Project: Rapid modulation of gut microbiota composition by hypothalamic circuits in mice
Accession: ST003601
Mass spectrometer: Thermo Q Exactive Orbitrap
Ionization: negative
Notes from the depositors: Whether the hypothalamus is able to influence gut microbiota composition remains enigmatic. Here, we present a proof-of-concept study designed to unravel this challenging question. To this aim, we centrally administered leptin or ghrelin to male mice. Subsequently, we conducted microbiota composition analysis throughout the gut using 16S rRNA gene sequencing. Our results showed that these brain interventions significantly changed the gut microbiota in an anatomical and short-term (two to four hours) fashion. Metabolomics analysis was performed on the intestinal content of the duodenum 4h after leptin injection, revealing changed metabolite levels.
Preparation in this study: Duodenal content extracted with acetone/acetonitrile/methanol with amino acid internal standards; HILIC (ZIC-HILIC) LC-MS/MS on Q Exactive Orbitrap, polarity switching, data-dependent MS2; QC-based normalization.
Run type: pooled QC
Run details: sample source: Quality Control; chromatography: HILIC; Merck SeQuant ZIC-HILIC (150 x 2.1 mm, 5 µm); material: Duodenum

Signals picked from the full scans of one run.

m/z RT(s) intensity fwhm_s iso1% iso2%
211.914 940 5.8e4 54 - -
116.908 940 4.9e4 64 - -
141.869 940 4.7e4 26 - -
275.905 940 4.5e4 29 - -
239.077 940 4.5e4 61 - -
294.953 940 3.9e4 29 - -
104.955 940 3.8e4 35 - -
214.880 943 2.8e5 58 - -
119.948 943 2.0e5 54 - -
216.877 943 9.3e4 32 - -
208.974 943 5.5e4 35 - -
170.872 943 5.5e4 45 - -
181.948 943 5.2e4 48 - -
172.869 943 4.9e4 22 - -
327.233 943 3.1e4 26 - -
156.006 943 2.6e4 35 - -
188.950 943 2.5e4 26 - -
160.843 947 7.0e5 51 - -
158.980 947 7.0e5 45 11 16
162.840 947 6.3e5 51 - -
189.859 947 5.3e5 54 - -
68.996 947 4.9e5 48 - -
164.837 947 2.3e5 51 - -
129.040 947 1.2e5 22 - -
226.966 947 1.2e5 42 - -
102.021 947 9.2e4 225 - -
191.856 947 9.0e4 54 - -
159.880 947 8.5e4 61 - -
248.960 947 7.8e4 58 - -
121.945 947 6.9e4 38 - -
381.189 947 6.8e4 19 - -
126.021 947 6.7e4 218 - -
313.238 947 5.7e4 35 - -
197.890 947 5.3e4 45 - -
173.094 947 3.7e4 51 - -
666.163 947 3.4e4 118 - -
299.919 947 3.2e4 35 - -
185.094 947 2.8e4 58 - -
175.970 950 9.4e4 32 - -
164.958 950 8.5e4 67 - -
161.877 950 6.4e4 51 - -
243.956 950 3.7e4 29 - -
232.944 950 3.0e4 35 - -
227.141 950 2.1e4 29 - -
345.215 953 6.2e4 35 - -
82.947 953 5.9e4 99 - -
313.931 953 4.6e4 29 - -
148.951 953 4.5e4 29 - -
185.866 956 6.7e4 22 - -
130.985 956 5.4e4 61 - -
208.935 959 1.5e5 51 - -
539.283 959 6.2e4 13 - -
453.285 959 4.6e4 292 - -
243.010 959 2.7e4 26 - -
258.182 963 3.0e5 13 - -
257.071 963 1.9e5 13 - -
286.951 963 6.7e4 38 - -
162.941 963 5.1e4 54 - -
91.028 966 3.9e5 26 - -
182.997 966 1.3e5 115 - -
121.006 966 3.2e4 35 - -
226.070 969 5.5e5 13 - -
309.132 969 5.0e5 13 - -
222.050 969 4.7e5 19 - -
239.040 969 3.6e5 22 - -
331.114 969 2.3e5 13 - -
126.032 969 1.6e5 417 - -
162.071 969 1.6e5 13 - -
190.040 969 1.5e5 13 - -
248.051 969 1.2e5 19 - -
212.021 969 9.3e4 16 - -
137.037 969 7.8e4 35 - -
228.983 969 7.8e4 64 - -
268.055 969 5.4e4 13 - -
162.078 969 5.3e4 42 - -
274.011 969 5.2e4 19 - -
294.990 969 4.8e4 13 - -
84.010 969 4.7e4 132 - -
154.999 969 3.8e4 39 - -
221.032 969 3.7e4 16 - -
340.125 972 1.8e5 13 - -
231.061 972 1.3e5 22 - -
155.060 972 1.1e5 13 - -
194.104 972 1.0e5 32 - -
136.036 972 7.2e4 231 - -
199.051 972 5.3e4 19 - -
114.021 972 4.6e4 48 - -
252.039 972 4.5e4 16 - -
262.998 972 3.8e4 19 - -
228.999 976 2.0e5 42 - -
90.994 976 1.4e5 32 - -
91.032 976 3.6e4 35 - -
75.009 979 3.9e5 176 - -
182.982 979 1.4e5 58 - -
74.025 979 4.9e4 48 - -
136.053 979 4.8e4 42 - -
239.078 979 4.3e4 19 - -
299.048 979 3.3e4 23 - -
274.021 979 3.2e4 22 - -
68.014 979 3.0e4 29 - -
208.935 982 1.7e5 16 - -
182.981 982 1.0e5 48 - -
103.005 982 4.3e4 77 - -
312.929 982 3.9e4 96 - -
151.062 985 4.7e4 19 - -
140.037 985 3.8e4 96 - -
177.041 985 3.6e4 29 - -
121.031 988 1.9e5 659 - -
258.082 988 1.1e5 19 - -
345.215 988 9.5e4 13 - -
262.989 988 5.2e4 58 - -
159.067 988 4.2e4 141 - -
144.047 988 3.8e4 74 - -
183.056 988 3.0e4 32 - -
241.092 992 5.2e5 16 - -
219.110 992 5.1e5 13 - -
68.996 992 4.6e5 16 - -
131.084 992 2.8e5 13 - -
393.221 992 2.3e5 13 - -
236.100 992 2.0e5 19 - -
533.104 992 1.3e5 26 - -
209.082 992 9.7e4 16 - -
309.079 992 8.3e4 22 - -
386.241 992 5.1e4 29 - -
185.013 995 6.1e4 42 - -
88.989 995 4.0e4 48 - -
183.000 998 5.4e4 67 - -
160.041 998 4.2e4 154 - -
255.110 1001 2.7e5 16 - -
248.922 1001 1.0e5 22 - -
272.172 1001 7.5e4 16 - -
84.944 1001 5.3e4 289 - -
98.026 1001 5.3e4 51 - -
182.923 1001 2.6e4 100 - -
189.859 1004 4.7e5 16 - -
214.881 1004 2.6e5 16 - -
164.837 1004 1.5e5 19 - -
159.880 1004 6.2e4 13 - -
235.927 1004 4.8e4 32 - -
192.034 1004 4.1e4 109 - -
187.862 1008 7.2e5 16 - -
160.843 1008 5.3e5 16 - -
162.840 1008 5.2e5 16 - -
68.996 1008 4.1e5 22 - -
225.100 1008 2.6e5 13 - -
216.877 1008 1.1e5 19 - -
197.891 1008 5.0e4 13 - -
127.941 1008 3.1e4 42 - -
226.967 1008 3.1e4 19 - -
91.028 1011 4.0e5 55 - -
568.310 1011 8.4e4 16 - -
237.950 1011 8.3e4 71 - -
158.992 1011 3.3e4 64 - -
366.985 1011 2.8e4 22 - -
91.027 1017 4.5e5 13 - -
291.028 1017 8.8e4 16 - -
129.032 1017 3.7e4 35 - -
172.959 1020 1.5e5 106 - -
92.011 1020 8.7e4 58 - -
313.931 1020 7.5e4 84 - -
286.951 1020 6.5e4 125 - -
244.167 1024 1.2e5 13 - -
142.983 1024 1.0e5 80 - -
115.016 1027 4.3e4 96 - -
243.010 1027 2.7e4 61 - -
225.100 1030 1.6e5 16 - -
780.244 1030 2.9e4 26 - -
255.110 1033 2.6e5 13 - -
228.983 1033 8.4e4 26 - -
224.042 1033 5.5e4 116 - -
176.918 1033 3.1e4 26 - -
144.068 1033 3.0e4 36 - -
313.098 1033 2.9e4 26 - -
90.994 1036 1.4e5 32 - -
146.925 1036 5.8e4 58 - -
208.974 1036 4.6e4 206 - -
61.990 1036 3.6e4 39 - -
125.001 1036 3.2e4 42 - -
154.929 1036 3.1e4 48 - -
264.934 1036 3.0e4 16 - -
197.067 1040 4.8e4 80 - -
238.932 1040 3.7e4 29 - -
235.926 1040 3.6e4 19 - -
131.048 1040 3.6e4 32 - -
403.307 1043 4.2e4 68 - -
163.041 1043 3.2e4 51 - -
306.077 1043 2.7e4 29 - -
248.960 1046 1.2e5 222 - -
182.998 1046 1.2e5 141 - -
210.932 1046 1.0e5 177 - -
236.954 1046 8.5e4 109 - -
146.984 1046 6.0e4 42 - -
316.948 1046 4.2e4 55 - -
142.997 1046 3.4e4 45 - -
208.055 1046 2.9e4 36 - -
183.005 1049 3.4e4 29 - -
199.888 1049 3.1e4 32 - -
68.996 1053 5.0e5 45 - -
159.987 1053 4.9e4 19 - -
130.994 1053 3.4e4 45 - -
127.941 1053 3.0e4 29 - -
90.980 1056 1.7e5 16 - -
282.121 1056 7.8e4 13 - -
90.981 1059 3.7e5 29 - -
144.925 1059 5.1e4 189 - -
241.094 1062 1.1e5 26 - -
211.084 1062 9.4e4 23 - -
268.105 1062 7.8e4 16 - -
289.067 1062 3.6e4 16 - -
151.062 1062 3.0e4 32 - -
91.028 1066 4.2e5 32 - -
146.973 1066 5.3e4 26 - -
260.916 1066 4.6e4 164 - -
63.993 1069 7.7e4 125 - -
96.010 1069 5.9e4 135 - -
90.993 1072 1.5e5 32 - -
126.906 1072 5.4e4 58 - -
62.985 1072 4.1e4 22 - -
177.041 1072 3.4e4 19 - -
154.997 1075 3.7e4 48 - -
68.996 1078 4.6e5 48 - -
235.926 1078 3.9e4 22 - -
295.228 1078 2.5e4 61 - -
90.996 1082 2.0e5 42 - -
192.034 1082 4.6e4 58 - -
124.042 1082 4.4e4 80 - -
191.947 1082 3.1e4 84 - -
274.152 1085 1.6e5 16 - -
666.163 1085 2.7e4 32 - -
143.072 1088 2.9e4 77 - -
90.982 1091 4.3e5 19 - -
158.848 1091 1.4e5 38 - -
94.012 1091 7.4e4 90 - -
179.057 1091 5.6e4 61 - -
143.036 1091 3.9e4 61 - -
160.041 1091 3.5e4 35 - -
138.861 1094 3.4e4 74 - -
216.136 1098 1.9e5 13 - -
92.011 1098 9.2e4 51 - -
181.038 1098 4.6e4 103 - -
144.068 1098 3.2e4 74 - -
246.146 1107 2.7e5 16 - -
149.047 1107 1.4e5 35 - -
130.089 1107 1.3e5 48 - -
219.015 1107 1.1e5 38 - -
314.134 1107 5.1e4 13 - -
111.021 1110 6.7e5 38 - -
209.067 1110 3.5e5 32 - -
195.052 1110 3.3e5 42 - -
144.031 1110 1.0e5 61 - -
88.005 1110 6.7e4 93 - -
281.248 1110 4.1e4 42 - -
177.041 1110 4.0e4 48 - -
158.992 1110 3.0e4 32 - -
208.055 1110 2.9e4 39 - -
399.275 1114 2.1e5 39 17 -
312.095 1114 1.7e5 279 - -
202.120 1114 8.8e4 13 - -
127.941 1114 4.0e4 64 - -
248.078 1114 3.9e4 29 - -
217.992 1114 3.8e4 48 - -
91.028 1117 3.5e5 13 - -
90.982 1117 2.8e5 16 - -
260.136 1117 1.6e5 19 - -
113.026 1117 8.0e4 116 - -
128.879 1117 4.9e4 110 - -
140.037 1117 3.2e4 32 - -
180.067 1117 2.7e4 52 - -
244.986 1117 2.5e4 26 - -
146.029 1120 1.1e5 22 - -
279.233 1120 1.1e5 119 - -
115.016 1120 5.9e4 177 - -
173.010 1120 5.4e4 48 - -
238.932 1120 4.0e4 135 - -
124.042 1120 3.9e4 29 - -
172.099 1120 3.9e4 26 - -
289.068 1120 3.8e4 103 - -
62.985 1120 3.8e4 68 - -
316.875 1120 2.9e4 26 - -
300.901 1120 2.8e4 51 - -
303.083 1123 6.7e4 42 - -
401.291 1123 5.4e4 48 - -
327.233 1123 5.2e4 145 - -
423.275 1123 5.1e4 71 - -
132.956 1123 4.3e4 65 - -
172.942 1123 4.3e4 83 - -
209.920 1123 4.1e4 74 - -
90.981 1126 3.9e5 29 - -
142.976 1126 5.8e4 26 - -
88.989 1126 5.4e4 200 - -
144.047 1126 4.2e4 83 - -
201.125 1126 3.7e4 48 - -
235.926 1126 3.1e4 32 - -
265.877 1130 4.4e4 35 - -
236.005 1130 2.8e4 26 - -
71.014 1133 2.0e5 268 - -
182.998 1133 9.4e4 78 - -
229.006 1133 7.2e4 23 - -
135.972 1133 4.0e4 36 - -
280.236 1133 3.4e4 23 - -
292.986 1133 2.9e4 23 - -
197.068 1133 2.8e4 36 - -
228.999 1136 1.6e5 61 - -
232.130 1136 1.6e5 23 - -
99.009 1139 4.0e4 49 - -
131.048 1139 3.7e4 36 - -
312.929 1143 2.6e4 29 - -
143.072 1146 3.5e4 26 - -
68.996 1149 4.0e5 36 - -
215.881 1149 7.7e4 97 - -
104.955 1149 7.0e4 158 - -
130.994 1149 4.2e4 84 - -
90.981 1152 3.9e5 71 - -
182.981 1152 8.4e4 36 - -
136.911 1152 4.7e4 151 - -
194.989 1152 3.8e4 36 - -
157.884 1152 3.7e4 100 - -
153.032 1152 3.6e4 68 - -
229.006 1156 6.5e4 45 - -
135.922 1156 3.7e4 39 - -
191.930 1156 3.4e4 23 - -
168.837 1159 3.2e5 23 - -
172.831 1159 2.4e5 16 - -
197.853 1159 2.2e5 23 - -
195.856 1159 2.1e5 23 - -
174.830 1159 7.7e4 23 - -
92.929 1159 5.7e4 45 - -
182.898 1159 4.4e4 203 - -
126.906 1159 4.1e4 36 - -
173.058 1159 2.4e4 20 - -
170.834 1162 4.4e5 23 - -
199.850 1162 9.2e4 20 - -
163.841 1162 8.4e4 113 - -
146.925 1162 5.0e4 168 - -
154.929 1162 4.4e4 49 - -
163.930 1162 3.8e4 55 - -
91.027 1165 4.1e5 29 - -
68.996 1165 3.9e5 16 - -
452.302 1165 8.5e4 81 - -
181.948 1165 7.8e4 110 - -
313.931 1165 4.9e4 55 - -
172.942 1165 4.8e4 23 - -
316.875 1165 3.3e4 29 - -
136.053 1165 3.0e4 39 - -
82.947 1169 8.0e4 16 - -
61.989 1169 4.4e4 20 - -
196.921 1169 3.8e4 39 - -
181.038 1169 3.2e4 23 - -
162.895 1169 3.1e4 58 - -
217.878 1169 2.8e4 26 - -
183.005 1169 2.5e4 52 - -
192.034 1172 3.2e4 39 - -
159.973 1175 1.2e5 203 - -
204.925 1175 5.5e4 81 - -
248.887 1175 4.7e4 100 - -
178.921 1175 3.9e4 55 - -
144.068 1175 3.9e4 113 - -
159.067 1175 3.1e4 210 - -
283.264 1175 3.1e4 39 - -
241.989 1175 2.0e4 36 - -
168.888 1178 1.1e5 94 - -
122.896 1181 1.3e5 97 - -
90.992 1181 7.1e4 49 - -
171.987 1181 4.3e4 64 - -
146.029 1181 3.7e4 77 - -
91.027 1185 4.2e5 16 - -
144.031 1185 5.8e4 93 - -
343.894 1185 5.2e4 145 - -
144.925 1185 4.2e4 55 - -
125.037 1185 4.0e4 42 - -
316.921 1185 3.7e4 65 - -
185.846 1185 3.5e4 35 - -
169.063 1185 2.9e4 22 - -
143.036 1185 2.8e4 32 - -
245.895 1188 8.6e4 78 - -
137.026 1188 8.3e4 463 - -
265.877 1188 4.9e4 52 - -
394.891 1188 4.8e4 106 - -
191.863 1188 3.8e4 81 - -
84.010 1188 3.4e4 93 - -
289.902 1188 2.7e4 32 - -
191.856 1191 6.1e5 107 - -
241.899 1191 5.0e5 78 - -
141.869 1191 2.0e5 90 - -
127.016 1191 1.9e5 470 - -
212.885 1191 1.8e5 78 - -
243.899 1191 1.7e5 81 - -
303.233 1191 1.3e5 611 - -
231.944 1191 1.2e5 58 - -
182.998 1191 1.0e5 51 - -
182.981 1191 7.0e4 39 - -
210.868 1191 5.7e4 35 - -
124.892 1191 4.7e4 39 - -
90.934 1191 4.1e4 29 - -
162.057 1191 3.7e4 26 - -
90.912 1191 3.4e4 35 - -
210.970 1191 3.2e4 52 - -
177.953 1191 2.6e4 52 - -
159.880 1194 4.6e5 113 - -
239.904 1194 5.3e4 84 - -
